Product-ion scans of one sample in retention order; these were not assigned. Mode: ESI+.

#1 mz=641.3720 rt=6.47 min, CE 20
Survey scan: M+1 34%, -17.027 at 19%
430.2933(42)|432.3114(48)|
448.3068(100)|449.3094(50)|
450.3202(50)|624.3362(45)|
625.3423(37)

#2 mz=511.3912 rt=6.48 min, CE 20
86.0959(4)|104.1072(100)|
105.1108(10)|124.9985(4)|
184.0728(52)|508.3753(13)|
509.3804(38)|509.8210(3)|
511.3929(13)

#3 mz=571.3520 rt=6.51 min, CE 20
104.1075(98)|184.0728(100)|
565.3531(76)|565.8642(75)|
569.3441(100)|571.3530(72)

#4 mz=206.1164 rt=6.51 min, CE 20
206.1163(100)

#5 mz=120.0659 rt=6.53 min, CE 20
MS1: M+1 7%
102.0550(28)|120.0653(100)

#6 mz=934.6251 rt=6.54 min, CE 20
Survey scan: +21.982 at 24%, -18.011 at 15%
496.3391(100)|497.3430(45)|
498.3468(13)|522.3525(15)|
523.3638(6)|524.3704(46)|
525.3749(17)

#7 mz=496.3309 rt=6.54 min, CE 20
104.1068(63)|105.1105(3)|
184.0725(100)|185.0765(6)|
478.3289(5)

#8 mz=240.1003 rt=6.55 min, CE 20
240.1017(100)

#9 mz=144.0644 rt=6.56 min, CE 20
98.0610(100)

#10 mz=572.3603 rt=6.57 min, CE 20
104.1069(69)|184.0733(67)|
565.3563(64)|570.3560(100)|
572.3632(68)

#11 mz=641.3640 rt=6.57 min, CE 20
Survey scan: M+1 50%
414.3001(83)|430.2975(46)|
432.3131(100)|433.3133(30)|
448.3070(87)|449.3102(34)|
450.3217(50)|624.3411(52)|
626.3571(43)

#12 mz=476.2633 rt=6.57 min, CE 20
81.0703(22)|98.9852(48)|
104.1078(52)|155.0103(39)|
173.0209(47)|203.1780(29)|
269.2257(48)|287.2371(100)|
288.2396(25)|361.2729(84)|
363.2907(42)|441.2418(34)|
443.2586(24)|459.2542(36)

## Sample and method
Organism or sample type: Homo sapiens
Mass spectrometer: Bruker Impact II QqTOF
Sample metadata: method: HILIC; SeQuant ZIC-pHILIC Column; Bruker Impact II QqTOF; clinical group: compensated NAFLD-related cirrhosis; material: serum; chromatography: HILIC; SeQuant ZIC-pHILIC Column
Study: Cirrhosis-related metabolomics study
